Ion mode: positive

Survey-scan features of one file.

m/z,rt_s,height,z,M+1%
408.778,1146,1.1e1,-,-
183.962,1146,7.1e0,-,-
117.983,1147,1.2e1,-,-
401.744,1147,1.0e1,-,-
153.128,1147,5.7e0,-,-
267.899,1148,1.0e1,-,-
348.818,1149,5.5e0,-,-
478.690,1149,4.1e0,-,-
438.745,1150,7.8e0,-,-
429.745,1151,9.3e0,-,-
113.963,1152,2.1e1,-,-
142.959,1153,1.2e1,-,-
188.978,1153,1.1e1,-,-
101.096,1153,9.1e0,-,-
102.962,1154,1.2e1,-,-
135.944,1154,1.2e1,-,-
601.659,1154,9.1e0,-,-
387.837,1154,7.1e0,-,-
576.614,1154,6.1e0,-,-
103.962,1155,1.6e1,-,-
405.742,1155,1.4e1,-,-
338.814,1155,1.3e1,-,-
187.961,1155,1.0e1,-,-
337.809,1155,9.2e0,-,-
109.964,1155,9.1e0,-,-
223.988,1155,6.1e0,-,-
138.968,1156,1.6e1,-,-
213.918,1156,1.0e1,-,-
140.951,1157,2.4e1,-,-
128.030,1157,8.1e0,-,-
100.509,1157,6.1e0,-,-
335.827,1157,5.1e0,-,-
543.656,1157,3.0e0,-,-
137.961,1158,2.4e1,-,-
244.879,1158,8.1e0,-,-
125.964,1159,2.0e1,-,-
109.961,1159,5.1e0,-,-
667.600,1159,3.0e0,-,-
106.993,1159,3.0e0,-,-
407.747,1160,1.4e1,-,-
345.810,1160,1.3e1,-,-
294.860,1160,7.1e0,-,-
187.986,1160,6.1e0,-,-
200.970,1160,3.0e0,-,-
342.812,1162,1.5e1,-,-
108.960,1162,1.0e1,-,-
448.750,1163,8.1e0,-,-
439.759,1163,5.1e0,-,-
332.842,1163,4.1e0,-,-
339.811,1164,1.5e1,-,-
380.834,1164,1.0e1,-,-
427.749,1164,6.1e0,-,-
126.970,1165,1.1e1,-,-
153.125,1165,8.1e0,-,-
